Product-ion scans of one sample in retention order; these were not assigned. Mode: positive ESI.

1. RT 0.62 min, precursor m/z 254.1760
70.068 2
97.071 3
98.065 6
99.072 3
122.097 2
125.073 5
138.090 3
154.086 2
166.148 3
167.119 13
168.123 3
194.129 8
195.115 100
196.118 17
212.842 2

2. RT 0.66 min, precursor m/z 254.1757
98.056 16
110.064 10
121.078 6
122.090 8
122.965 5
125.073 22
126.073 5
128.078 6
152.106 6
153.066 5
165.066 5
166.132 7
166.954 5
167.116 34
168.118 10
169.136 7
194.131 9
195.114 100
196.117 28
240.084 6

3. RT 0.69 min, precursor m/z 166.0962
77.035 7
79.056 15
91.052 9
93.070 11
95.054 8
96.051 9
103.056 94
103.116 8
105.046 15
107.055 10
119.074 6
120.084 100
121.085 12

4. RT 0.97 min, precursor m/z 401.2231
155.087 10
158.098 7
173.096 7
183.107 14
185.087 8
188.065 11
189.071 8
198.107 8
205.083 19
284.111 9
287.053 7
297.118 9
302.032 4
302.138 100
303.125 12
315.171 7

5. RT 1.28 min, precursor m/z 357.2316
70.072 13
86.097 9
115.095 7
130.052 14
139.126 9
144.078 9
146.067 8
147.077 69
153.090 8
167.152 9
169.094 10
170.015 10
183.115 8
185.174 6
197.130 5
227.108 13
227.268 7
228.105 7
229.156 6
239.103 6
244.130 100
273.028 6
302.104 7

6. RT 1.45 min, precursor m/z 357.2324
70.069 4
84.081 6
86.096 5
101.106 6
102.038 8
112.038 6
130.050 18
144.071 5
147.075 23
166.124 6
167.152 7
181.094 6
184.152 7
185.165 10
208.107 5
226.117 8
227.100 11
228.105 4
244.131 100
245.073 7
245.138 7
247.123 7
259.149 6
291.062 6
294.815 4
316.247 7

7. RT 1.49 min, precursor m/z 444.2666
70.062 9
72.088 7
86.103 8
96.044 9
139.088 8
140.075 24
141.095 7
167.086 8
168.072 9
173.130 20
184.105 14
185.100 15
188.070 15
197.122 8
202.119 11
212.106 8
213.154 5
214.090 8
215.143 100
216.137 10
230.115 32
233.070 6
240.149 6
244.126 14
245.133 6
247.143 5
262.123 7
264.150 9
277.034 6
292.129 6
326.116 9
335.074 6

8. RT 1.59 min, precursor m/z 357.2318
70.068 20
84.034 5
86.097 6
116.069 22
130.050 32
143.070 4
147.080 41
153.106 5
159.094 5
163.090 5
182.099 4
183.158 4
185.182 6
189.080 6
195.078 5
197.140 5
205.119 8
209.093 6
211.149 6
224.118 6
226.971 5
227.097 11
229.139 7
244.131 100
245.138 14
305.103 9
321.186 4
344.095 4

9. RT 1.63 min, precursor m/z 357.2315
70.066 12
71.069 5
86.097 9
130.053 12
147.012 5
147.076 67
158.098 4
183.144 14
185.165 12
188.083 8
189.071 5
199.104 5
209.093 10
211.144 5
213.084 6
215.145 5
226.136 8
227.102 21
228.124 5
244.130 100
245.139 20
282.107 7

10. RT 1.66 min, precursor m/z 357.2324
70.065 14
84.044 3
84.081 10
86.097 6
102.057 6
123.120 5
126.059 3
130.050 9
131.056 4
144.048 5
147.075 61
148.084 8
167.157 4
170.797 3
178.079 3
181.128 6
183.150 8
185.087 4
187.104 4
197.130 4
205.102 4
210.089 4
211.143 4
226.145 5
226.951 4
227.105 15
228.105 5
229.155 6
243.151 4
244.033 3
244.131 100
245.132 25
246.135 5
275.159 5
307.054 4
345.384 4

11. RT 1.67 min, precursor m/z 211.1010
82.053 8
85.089 7
94.050 5
110.073 6
155.060 7
156.077 6
168.069 100
169.073 19
181.068 8
183.092 43
184.105 7
192.071 8
196.066 33
197.073 4
198.080 6

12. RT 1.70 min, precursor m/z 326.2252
70.064 12
84.086 5
116.073 7
138.113 5
157.074 7
169.135 6
170.040 5
183.152 22
185.139 6
186.120 5
193.053 7
195.127 11
196.120 4
198.107 10
210.061 5
210.163 6
211.088 5
213.020 6
213.125 100
214.126 6
215.131 4
221.084 4
227.105 4
253.110 6
276.164 4
299.098 6

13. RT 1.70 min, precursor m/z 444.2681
70.065 8
113.045 4
116.074 13
133.066 5
140.071 7
146.062 4
147.070 7
169.127 5
170.147 5
173.127 11
182.081 5
183.150 6
184.108 9
185.155 6
186.172 5
188.072 5
202.124 5
203.126 5
212.103 10
213.084 5
214.094 7
215.140 43
217.083 5
226.128 7
229.126 6
230.114 100
231.111 8
237.106 4
244.129 39
270.181 6
272.165 5
279.191 5
311.122 5
343.019 4
369.145 4
396.191 5

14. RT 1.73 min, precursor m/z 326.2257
70.068 14
71.069 5
84.081 5
86.097 17
95.085 4
116.073 32
123.057 4
135.059 5
144.078 3
156.069 6
166.058 5
175.081 4
183.149 13
184.154 4
185.113 5
188.082 4
195.060 6
213.126 100
214.130 26
215.139 5
217.047 4
229.146 5
237.106 5
285.080 4
296.228 6

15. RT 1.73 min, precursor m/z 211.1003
70.068 3
77.040 3
83.064 3
91.057 3
110.072 9
129.082 3
138.128 3
143.072 3
144.071 3
145.090 2
166.066 2
168.071 100
169.072 11
181.079 4
182.087 6
183.094 26
184.118 3
193.080 5
196.063 46
197.071 5

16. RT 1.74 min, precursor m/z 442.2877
71.069 3
86.099 6
116.067 4
128.114 4
129.140 3
130.057 6
133.059 3
142.081 4
146.059 3
147.075 9
155.123 3
157.170 3
169.133 5
170.140 5
185.161 8
188.072 4
196.129 3
197.121 4
198.134 3
204.054 3
212.108 6
213.092 22
215.135 5
217.103 5
227.110 5
229.150 3
230.116 100
231.118 13
235.108 3
244.132 15
248.055 3
250.097 4
258.144 3
330.192 3
331.157 4
425.171 4

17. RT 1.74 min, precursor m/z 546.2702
85.024 5
102.063 7
111.102 8
119.085 6
136.068 7
142.090 19
148.062 13
157.099 41
167.078 5
171.089 7
173.096 6
182.056 7
185.092 34
186.105 7
187.105 21
190.098 6
195.077 6
199.095 7
207.116 6
215.137 12
230.116 13
235.094 52
236.096 13
245.073 6
262.153 7
269.103 9
296.154 6
297.123 7
312.161 8
314.139 16
332.145 100
333.155 11
344.177 6
365.169 7
442.120 6
478.307 6

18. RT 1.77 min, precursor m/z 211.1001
81.052 2
83.058 2
110.073 5
140.045 2
147.060 2
163.106 2
167.062 3
168.070 100
169.075 7
182.086 5
183.093 22
184.096 7
196.064 39
197.065 8

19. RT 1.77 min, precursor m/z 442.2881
70.067 8
130.049 3
133.069 4
147.078 6
169.131 3
173.127 2
185.097 4
185.163 10
186.176 2
197.134 2
213.095 26
215.156 2
230.115 100
231.119 8
244.132 17
245.138 3

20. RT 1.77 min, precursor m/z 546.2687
84.046 9
101.068 9
102.051 7
148.061 38
157.098 21
167.070 8
181.102 8
185.093 59
186.093 7
187.108 70
196.077 7
199.105 9
203.105 11
210.127 10
213.151 7
215.142 47
217.082 8
230.116 58
235.095 62
244.146 13
245.063 7
270.150 9
286.158 8
287.135 11
296.134 11
303.103 7
313.166 9
316.189 14
331.159 9
332.146 100
333.147 24
342.136 7
345.397 10
381.209 7
413.167 7
423.243 9

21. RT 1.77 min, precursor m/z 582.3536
70.066 6
84.079 16
129.105 93
130.106 9
180.075 5
181.060 5
195.074 12
196.112 5
197.131 5
201.079 5
210.136 6
212.105 11
215.140 100
216.145 16
222.091 10
226.156 11
240.132 32
254.153 8
266.725 5
307.211 6
308.207 5
325.217 6
343.232 23
350.179 10
351.171 18
352.177 5
353.164 9
368.188 17
400.109 6
401.226 5
465.240 25
466.251 9
540.211 5
541.224 5
560.566 8
565.298 9

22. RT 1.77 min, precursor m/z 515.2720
98.022 4
127.084 8
141.103 16
148.061 3
154.085 3
155.082 28
156.083 7
169.107 4
186.127 31
187.070 4
188.074 4
192.125 3
197.131 3
201.124 4
205.080 3
206.081 4
207.107 3
214.116 4
223.080 3
229.156 4
231.109 4
233.061 3
241.098 3
244.125 9
247.113 3
259.108 3
264.139 3
302.138 100
303.136 15
310.101 4
345.243 4
352.182 5
372.158 3
378.158 4
401.212 3
437.657 4

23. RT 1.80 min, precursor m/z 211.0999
110.075 2
167.060 3
168.070 100
169.072 11
181.080 4
182.085 3
183.093 36
184.097 3
196.066 34
197.066 5

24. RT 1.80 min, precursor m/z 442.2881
70.066 8
86.097 7
133.062 4
147.075 5
169.134 2
173.127 3
185.165 9
212.106 3
213.089 21
214.094 3
230.115 100
231.117 7
232.115 2
233.069 4
244.129 23

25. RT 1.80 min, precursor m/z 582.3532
84.040 5
84.080 13
129.104 100
130.106 6
147.070 4
165.033 4
167.087 10
175.132 3
180.086 4
181.138 4
183.155 4
195.102 5
212.099 4
215.141 72
216.145 5
217.152 6
223.124 3
231.090 4
240.129 29
255.153 3
268.112 4
324.095 4
325.220 5
326.211 4
343.230 26
351.167 17
367.178 4
368.194 23
369.200 5
413.203 4
436.272 4
465.242 16
466.254 5
483.258 7
536.313 5
565.294 4

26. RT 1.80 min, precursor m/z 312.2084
70.067 42
84.052 6
86.098 6
87.100 5
95.060 5
99.066 6
102.057 8
116.073 20
118.089 6
127.085 5
136.061 4
141.103 5
150.069 8
152.062 6
153.145 4
156.083 8
162.099 6
168.143 5
169.134 16
170.149 5
174.088 7
177.086 5
181.095 5
197.136 5
207.126 8
213.126 100
214.129 30
215.142 7
225.131 4
231.119 6
235.121 13
236.146 4
245.144 5
246.103 5
261.144 5
263.136 4

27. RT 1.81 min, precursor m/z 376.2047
70.068 15
84.046 21
86.098 27
125.075 41
127.092 10
132.104 24
153.103 34
154.086 10
157.115 10
171.082 10
173.097 12
176.086 10
181.093 47
182.073 10
201.125 18
211.144 20
215.015 17
217.095 15
218.097 14
220.150 13
227.074 13
229.159 96
230.161 20
231.148 10
233.136 14
239.146 56
240.090 12
244.107 13
246.073 15
247.100 13
266.191 10
267.129 18
294.179 35
312.198 100
313.210 11
332.188 11

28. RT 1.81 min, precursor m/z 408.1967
91.052 8
110.077 5
125.009 7
136.075 29
137.084 14
138.061 5
146.060 9
147.024 5
148.077 8
157.099 7
171.073 8
171.148 5
197.131 5
211.150 14
213.126 10
217.076 6
217.170 5
229.158 4
231.119 6
233.133 8
235.119 7
236.107 6
245.118 100
246.113 14
247.117 6
248.137 5
253.131 7
277.184 5
306.152 6
311.134 6
346.204 6
348.973 6
379.164 9

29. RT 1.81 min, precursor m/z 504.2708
70.068 8
74.028 9
84.081 13
120.057 8
136.076 8
147.080 22
150.061 7
155.084 8
169.128 10
182.100 6
187.106 9
188.083 7
199.105 12
202.111 10
212.099 8
213.117 7
225.109 12
227.106 23
229.132 13
233.134 21
234.113 7
244.129 100
247.112 29
260.156 7
261.124 9
267.173 7
268.164 9
276.092 7
298.163 8
302.139 8
332.154 9
344.179 7
358.177 6
391.172 7
407.193 13
418.093 6

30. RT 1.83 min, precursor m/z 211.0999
168.071 100
169.074 5
181.076 4
182.084 6
183.094 27
184.096 6
196.066 37
197.069 6

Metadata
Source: Pseudomonas aeruginosa
Acquired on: microTOF LC
Extract: ethyl acetate/methanol
Genotype: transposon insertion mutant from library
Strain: PA14
Dataset: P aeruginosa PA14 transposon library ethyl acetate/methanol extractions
